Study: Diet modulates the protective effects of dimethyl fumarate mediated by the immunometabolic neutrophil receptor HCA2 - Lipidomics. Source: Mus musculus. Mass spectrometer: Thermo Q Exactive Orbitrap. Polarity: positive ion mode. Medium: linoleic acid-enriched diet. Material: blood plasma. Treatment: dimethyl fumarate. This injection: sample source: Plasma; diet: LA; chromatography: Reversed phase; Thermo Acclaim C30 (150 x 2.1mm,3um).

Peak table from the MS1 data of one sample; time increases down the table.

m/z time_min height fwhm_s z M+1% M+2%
650.440 6.28 5.4e5 10 1 38 -
588.466 6.28 4.5e5 12 1 38 -
628.458 6.28 4.5e5 10 1 39 -
943.292 6.31 1.2e6 62 3 144 -
959.308 6.31 9.6e5 30 1 36 -
989.666 6.31 4.4e5 22 - - -
699.544 6.31 3.3e5 27 1 48 -
990.001 6.31 2.5e5 20 - - -
928.617 6.35 1.1e6 61 3 139 -
974.320 6.35 9.0e5 26 - - -
706.547 6.35 8.6e5 11 1 47 -
959.645 6.35 7.9e5 28 1 26 -
526.483 6.35 6.7e5 9 1 34 -
974.656 6.35 6.5e5 26 - - -
959.980 6.35 6.3e5 24 - - -
544.494 6.35 4.0e5 9 - - -
776.864 6.35 3.4e5 17 - - -
852.555 6.35 2.9e5 15 1 58 -
428.389 6.35 2.5e5 8 - - -
920.617 6.35 2.4e5 38 1 49 -
777.199 6.35 2.3e5 18 - - -
850.254 6.35 2.1e5 9 - - -
913.941 6.39 8.9e5 64 3 158 -
1138.757 6.39 8.3e5 11 1 75 32
944.633 6.39 7.9e5 30 3 92 -
1159.686 6.39 5.8e5 8 1 84 37
686.183 6.39 5.1e5 11 1 62 -
1143.712 6.39 4.6e5 11 1 82 30
1558.846 6.39 4.1e5 11 1 75 -
1536.865 6.39 4.0e5 11 1 95 37
664.492 6.39 3.9e5 15 - - -
1553.890 6.39 3.0e5 11 1 75 -
761.855 6.39 2.6e5 19 3 127 -
1358.781 6.42 6.2e5 11 1 70 30
915.282 6.42 5.4e5 34 1 40 -
601.442 6.42 3.5e5 17 1 32 -
1380.764 6.42 3.3e5 11 1 76 -
747.180 6.42 2.5e5 19 3 120 -
691.539 6.46 3.0e6 12 1 43 -
713.521 6.46 8.9e5 12 1 43 -
618.477 6.46 6.3e5 20 1 36 -
579.460 6.46 5.7e5 23 1 37 -
571.473 6.46 4.9e5 10 1 39 -
853.485 6.46 2.2e5 11 1 53 -
598.448 6.49 1.8e6 11 1 36 -
752.523 6.49 1.4e6 14 1 44 -
558.455 6.49 9.9e5 12 1 35 -
688.418 6.49 7.2e5 11 1 37 -
899.266 6.49 7.1e5 67 3 157 -
756.405 6.49 5.6e5 10 1 39 -
900.270 6.49 5.3e5 44 - - -
847.691 6.49 4.7e5 12 1 60 -
930.631 6.49 4.6e5 25 - - -
687.544 6.49 4.2e5 21 1 36 -
856.514 6.49 3.5e5 11 1 49 -
626.216 6.49 3.0e5 8 - - -
824.393 6.49 2.7e5 8 - - -
930.965 6.49 2.7e5 22 - - -
705.554 6.49 2.6e5 8 - - -
774.506 6.49 2.5e5 14 1 45 -
1059.655 6.49 2.5e5 8 1 60 -
1390.806 6.49 2.3e5 8 1 76 -
620.465 6.49 2.2e5 14 1 51 -
576.466 6.53 5.1e6 12 1 35 5
620.430 6.53 2.6e6 12 1 37 6
722.534 6.53 1.2e6 31 - - -
914.945 6.53 6.7e5 43 1 50 -
930.294 6.53 6.4e5 27 1 22 -
870.249 6.53 6.1e5 49 - - -
915.620 6.53 5.6e5 23 1 17 -
900.606 6.53 4.1e5 34 3 89 -
732.504 6.53 3.1e5 16 3 121 -
690.507 6.53 2.5e5 16 1 49 -
592.470 6.56 1.0e6 16 1 36 -
843.659 6.56 2.5e5 12 1 48 -
479.371 6.59 8.0e6 12 1 31 5
935.753 6.59 1.9e6 10 1 59 20
495.345 6.59 4.3e5 10 - - -
439.378 6.59 3.7e5 10 1 33 -
594.450 6.62 2.8e6 12 1 35 7
712.534 6.62 1.2e6 10 1 38 -
899.935 6.62 8.2e5 51 1 45 -
829.558 6.62 6.3e5 17 - - -
884.590 6.62 5.9e5 73 3 143 -
616.432 6.62 5.6e5 13 1 32 -
869.914 6.62 4.4e5 63 - - -
690.552 6.62 3.7e5 10 - - -
756.522 6.62 3.3e5 10 - - -
567.438 6.62 3.0e5 13 1 41 -
547.472 6.62 2.8e5 12 1 39 -
717.829 6.62 2.8e5 18 3 105 -
703.153 6.62 2.7e5 19 3 87 -
885.931 6.62 2.7e5 42 3 103 -
850.914 6.62 2.5e5 18 3 111 -
510.488 6.62 2.3e5 10 - - -
717.555 6.65 4.2e6 11 1 45 11
739.537 6.65 1.1e6 11 - - -
870.585 6.65 5.8e5 39 - - -
447.345 6.65 5.5e5 23 1 25 -
855.239 6.65 3.4e5 45 - - -
1045.714 6.65 2.4e5 17 2 116 -
871.256 6.65 2.3e5 39 - - -
620.492 6.69 1.6e6 12 1 37 7
566.455 6.69 1.4e6 17 1 33 6
664.457 6.69 5.9e5 12 1 42 -
642.474 6.69 5.4e5 12 1 37 -
602.482 6.69 5.3e5 9 1 40 -
835.904 6.69 2.9e5 15 3 129 -
588.437 6.69 2.3e5 19 - - -
732.444 6.69 2.2e5 13 1 45 -
1261.765 6.72 1.1e6 11 1 66 25
1283.746 6.72 6.4e5 11 1 65 28
741.525 6.72 2.3e5 33 - - -
469.329 6.75 4.5e5 11 1 30 -
1024.705 6.75 2.4e5 15 - - -
878.570 6.77 2.9e6 17 1 61 19
900.552 6.77 4.5e5 15 1 56 21
693.528 6.77 3.5e5 14 - - -
1023.701 6.77 3.3e5 19 2 137 -
844.606 6.77 2.8e5 11 1 50 -
832.512 6.80 8.0e5 13 - - -
854.495 6.80 2.5e5 10 1 59 -
806.886 6.84 7.0e5 18 3 78 -
1001.687 6.84 5.0e5 16 2 109 -
821.228 6.84 4.5e5 20 3 134 -
744.515 6.84 2.8e5 21 1 40 -
1372.060 6.88 4.9e6 8 1 91 -
765.512 6.88 4.6e6 13 1 43 11
728.522 6.88 3.6e6 22 1 42 -
638.451 6.88 2.2e6 13 1 41 15
713.498 6.88 2.2e6 13 1 39 -
1475.052 6.88 1.3e6 8 - - -
833.498 6.88 1.2e6 11 - - -
657.532 6.88 1.2e6 13 1 37 -
901.486 6.88 8.4e5 11 1 46 -
750.504 6.88 8.3e5 18 1 50 -
791.876 6.88 8.2e5 19 3 117 -
512.466 6.88 7.3e5 13 1 33 -
782.501 6.88 6.7e5 11 - - -
755.485 6.88 6.5e5 13 - - -
969.473 6.88 4.6e5 11 1 61 -
846.560 6.88 4.3e5 29 1 43 -
1042.527 6.88 3.8e5 11 1 47 -
817.642 6.88 3.2e5 13 - - -
840.564 6.88 3.2e5 36 3 105 -
870.919 6.88 3.1e5 49 - - -
1064.510 6.88 2.9e5 11 1 77 -
1037.464 6.88 2.7e5 11 - - -
793.213 6.88 2.5e5 11 - - -
768.863 6.88 2.4e5 16 - - -
800.518 6.93 1.0e7 14 1 53 -
868.506 6.93 1.2e6 13 1 51 -
675.495 6.93 9.0e5 11 - - -
979.672 6.93 5.6e5 22 2 117 -
816.493 6.93 5.0e5 16 - - -
792.877 6.93 4.2e5 16 - - -
808.585 6.93 4.2e5 13 - - -
855.908 6.93 4.0e5 48 - - -
675.620 6.93 2.9e5 11 - - -
844.546 6.93 2.9e5 15 - - -
981.178 6.93 2.5e5 11 - - -
783.591 6.98 3.0e6 11 1 51 16
772.547 6.98 3.0e6 19 1 45 -
788.546 6.98 1.7e6 11 - - -
810.527 6.98 1.5e6 8 - - -
822.562 6.98 1.2e6 32 1 43 -
1376.025 6.98 1.2e6 11 - - -
794.529 6.98 1.1e6 16 1 57 -
480.277 6.98 1.0e6 11 - - -
770.529 6.98 7.3e5 22 1 40 -
766.565 6.98 7.0e5 11 - - -
1518.846 6.98 5.2e5 11 - - -
1536.879 6.98 4.9e5 11 - - -
742.540 6.98 4.8e5 11 1 44 -
1541.832 6.98 3.7e5 11 - - -
608.463 7.02 4.1e6 14 1 38 5
748.547 7.02 2.4e6 17 1 43 -
768.474 7.02 2.4e6 17 1 35 10
1210.810 7.02 1.7e6 16 1 93 41
1215.766 7.02 1.1e6 11 1 80 -
716.460 7.02 1.1e6 14 1 49 -
777.199 7.02 8.9e5 19 3 172 -
630.446 7.02 8.9e5 14 - - -
804.612 7.02 8.7e5 11 - - -
826.590 7.02 7.6e5 27 - - -
1484.743 7.02 6.8e5 14 1 69 -
641.414 7.02 5.7e5 14 - - -
935.645 7.02 4.7e5 22 - - -
836.461 7.02 3.2e5 11 - - -
841.232 7.02 2.8e5 36 - - -
737.554 7.02 2.7e5 11 - - -
469.364 7.02 2.6e5 14 - - -
1002.646 7.02 2.5e5 14 - - -
1394.773 7.06 1.1e7 11 1 73 30
876.549 7.06 1.0e7 14 1 51 -
1389.819 7.06 8.6e6 11 1 77 34
705.552 7.06 6.1e6 14 1 47 9
1416.753 7.06 1.7e6 11 1 93 29
762.524 7.06 1.4e6 14 3 94 -
719.871 7.06 6.7e5 11 2 83 -
